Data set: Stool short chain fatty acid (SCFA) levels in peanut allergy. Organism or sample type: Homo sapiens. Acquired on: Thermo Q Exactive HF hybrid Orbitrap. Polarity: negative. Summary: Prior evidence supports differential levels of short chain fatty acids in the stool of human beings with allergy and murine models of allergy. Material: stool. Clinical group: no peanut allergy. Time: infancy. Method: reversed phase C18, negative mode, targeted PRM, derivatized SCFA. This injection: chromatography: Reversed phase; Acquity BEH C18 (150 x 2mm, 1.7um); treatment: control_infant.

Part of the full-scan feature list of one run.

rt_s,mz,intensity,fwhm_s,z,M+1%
358,321.9042,1.1e4,32,-,-
358,337.0799,9.9e3,3,-,-
358,323.1004,6.5e3,2,-,-
358,176.8837,1.1e4,67,-,-
358,342.0931,1.1e4,4,-,-
358,352.8728,1.0e4,25,-,-
358,277.0948,7.8e3,3,-,-
358,213.8876,5.6e3,18,-,-
358,169.0500,5.5e3,3,-,-
358,377.8446,5.2e3,7,-,-
359,291.8656,1.0e4,49,-,-
359,247.1383,7.0e3,2,-,-
359,194.8554,6.9e3,45,-,-
359,265.8869,6.5e3,11,-,-
359,313.0718,5.2e3,1,-,-
359,355.8627,5.8e3,18,-,-
359,218.9344,5.2e3,14,-,-
359,332.9227,6.7e3,58,-,-
359,202.9972,5.3e3,2,-,-
360,293.1262,1.4e4,3,-,-
360,286.9967,5.4e3,2,-,-
360,313.0323,6.1e3,13,-,-
360,197.0429,5.9e3,10,-,-
360,345.8650,5.3e3,7,-,-
360,341.9064,5.3e3,7,-,-
360,320.0662,1.7e4,3,-,-
360,252.9957,5.7e3,6,-,-
360,240.8711,5.6e3,2,-,-
360,420.8606,5.8e3,1,-,-
360,186.9821,5.2e3,25,-,-
361,169.0501,5.3e3,3,-,-
361,330.0951,9.7e3,4,-,-
361,217.0130,5.7e3,22,-,-
361,196.9216,1.5e4,69,-,-
361,304.1058,7.4e3,2,-,-
361,195.9245,5.4e3,9,-,-
361,231.8715,5.1e3,8,-,-
362,359.8720,7.0e3,38,-,-
362,332.9328,5.6e3,15,-,-
362,340.0826,7.4e3,3,-,-
362,184.9181,6.8e3,12,-,-
362,208.9608,5.8e3,8,-,-
362,287.9132,5.5e3,4,-,-
362,372.9032,5.3e3,14,-,-
362,210.9835,5.8e3,22,-,-
362,362.8764,1.3e4,68,-,-
362,308.0531,1.1e4,3,-,-
362,350.1114,1.0e4,2,-,-
362,377.8446,5.5e3,4,-,-
363,311.8525,6.5e3,26,-,-
363,159.8862,6.1e3,21,-,-
363,298.8879,5.5e3,3,-,-
363,266.9244,5.2e3,11,-,-
363,174.9982,9.0e3,5,-,-
363,197.0429,5.7e3,2,-,-
363,263.1042,5.7e3,18,-,-
363,202.9288,5.1e3,2,-,-
363,323.9012,5.3e3,2,-,-
363,240.9032,5.1e3,2,-,-
364,235.8621,2.0e4,12,-,-
364,174.9146,9.3e3,12,-,-
364,363.8702,6.8e3,33,-,-
364,207.8780,9.2e3,12,-,-
364,240.9943,8.6e3,5,-,-
364,212.9108,5.1e3,12,-,-
364,411.8557,6.5e3,13,-,-
365,314.0824,9.8e3,3,-,-
365,314.8514,9.1e3,63,-,-
365,166.9428,6.9e3,37,-,-
365,287.0891,6.1e3,42,-,-
365,153.9961,1.1e4,3,-,-
365,218.9634,7.5e3,53,-,-
365,301.9417,5.4e3,1,-,-
366,195.9068,6.3e3,48,-,-
366,169.0497,6.0e3,1,-,-
366,334.0665,5.7e3,2,-,-
366,260.0049,5.1e3,6,-,-
366,267.0821,9.2e3,4,-,-
366,191.9312,6.4e3,5,-,-
366,219.9313,5.1e3,12,-,-
367,169.0500,6.6e3,6,-,-
367,235.9908,1.9e4,11,-,-
367,307.1054,1.0e4,3,-,-
368,353.1474,8.5e3,3,-,-
368,267.8874,6.3e3,51,-,-
369,366.0408,1.2e4,3,-,-
369,218.9824,7.0e3,45,-,-
369,274.9967,5.3e3,12,-,-
370,236.0679,6.1e3,6,-,-
370,198.8851,5.2e3,9,-,-
370,281.0060,6.2e3,7,-,-
370,327.8600,5.9e3,18,-,-
370,237.9078,5.4e3,27,-,-
370,419.0133,1.3e4,2,-,-
371,421.0113,9.3e3,2,-,-
371,161.0450,5.3e3,26,-,-
371,225.0620,7.1e3,27,-,-
371,161.0025,5.1e3,14,-,-
371,218.9343,5.7e3,8,-,-
371,241.1025,9.7e3,3,-,-
371,344.1107,6.7e3,3,-,-
371,287.9131,6.0e3,7,-,-
371,231.8715,5.0e3,5,-,-
372,200.1291,1.1e4,2,-,-
372,171.0195,5.1e3,18,-,-
372,346.1243,1.8e4,2,-,-
372,259.0366,8.5e3,1,-,-
372,197.0566,5.4e3,3,-,-
373,161.9130,6.6e3,62,-,-
373,201.8019,6.3e3,10,-,-
373,279.0739,5.2e3,3,-,-
373,174.0016,5.1e3,4,-,-
373,238.0834,1.6e4,3,-,-
373,355.8626,6.4e3,6,-,-
374,295.8823,6.1e3,39,-,-
374,261.1349,1.6e4,7,-,-
374,207.8779,9.0e3,10,-,-
374,240.8710,5.1e3,10,-,-
374,191.9314,5.0e3,4,-,-
374,436.8781,5.4e3,8,-,-
375,288.9010,5.2e3,9,-,-
375,180.8126,5.2e3,4,-,-
375,235.8621,1.9e4,11,-,-
375,174.9982,9.2e3,4,-,-
375,203.0136,6.9e3,20,-,-
376,174.9146,9.2e3,10,-,-
376,153.0162,6.6e3,48,-,-
376,325.0562,6.4e3,2,-,-
376,280.0944,6.0e3,3,-,-
376,320.0642,1.1e4,3,-,-
376,309.0847,8.5e3,3,-,-
376,372.9032,6.5e3,26,-,-
376,355.9572,1.9e4,3,-,-
376,213.8876,5.7e3,19,-,-
376,257.9194,6.0e3,32,-,-
376,169.0500,5.2e3,6,-,-
377,322.1528,5.9e3,2,-,-
377,298.1052,5.6e3,1,-,-
377,345.8649,5.2e3,3,-,-
378,263.1505,1.4e4,40,-,-
378,217.0129,5.2e3,20,-,-
378,269.8456,5.2e3,8,-,-
378,291.1105,1.9e4,3,-,-
378,296.0893,8.9e3,3,-,-
378,242.8748,5.6e3,9,-,-
378,323.1003,7.5e3,3,-,-
378,302.0789,6.8e3,2,-,-
378,429.8606,6.4e3,60,-,-
379,287.0792,1.2e4,3,-,-
379,167.0205,5.0e3,3,-,-
379,273.9239,5.9e3,21,-,-
379,281.0060,5.1e3,9,-,-
379,235.9911,1.9e4,10,-,-
380,362.1844,9.1e3,2,-,-
380,163.0395,8.4e3,7,-,-
380,164.8356,6.0e3,23,-,-
380,332.9328,5.8e3,5,-,-
380,282.0737,2.3e4,3,-,-
380,279.1104,9.4e3,3,-,-
380,216.9372,1.1e4,65,-,-
380,288.9010,5.4e3,3,-,-
381,185.0815,1.0e4,38,-,-
381,421.0470,9.1e3,3,-,-
381,301.0065,8.5e3,2,-,-
382,182.9769,6.6e3,64,-,-
382,337.1162,7.0e3,3,-,-
382,314.8746,6.7e3,62,-,-
382,273.9239,5.8e3,29,-,-
382,320.9043,6.7e3,63,-,-
383,266.0788,1.6e4,3,-,-
383,287.9132,5.3e3,33,-,-
383,218.9344,5.1e3,27,-,-
383,184.8969,6.7e3,41,-,-
383,294.0739,5.4e3,3,-,-
383,256.9555,5.7e3,23,-,-
383,252.9946,5.6e3,25,-,-
384,220.0365,8.7e3,3,-,-
384,252.0266,1.3e4,6,-,-
384,199.0974,5.6e3,21,-,-
384,242.0140,6.3e3,8,-,-
384,268.0945,6.1e3,3,-,-
385,229.9012,5.7e3,4,-,-
385,154.0139,1.9e4,1,-,-
385,198.0791,9.1e3,2,-,-
385,159.1020,6.4e3,29,-,-
385,219.0451,5.6e3,4,-,-
385,184.9180,5.4e3,2,-,-
386,235.8624,1.9e4,8,-,-
386,167.0205,5.4e3,6,-,-
386,209.0665,5.2e3,3,-,-
386,174.9148,8.9e3,8,-,-
386,163.0395,5.3e3,6,-,-
387,207.8782,8.8e3,8,-,-
387,269.8455,5.5e3,8,-,-
387,195.9243,5.7e3,11,-,-
387,235.9894,1.9e4,2,-,-
388,184.9181,5.8e3,13,-,-
388,160.9149,5.5e3,33,-,-
388,337.8896,7.1e3,62,-,-
388,208.9608,6.5e3,11,-,-
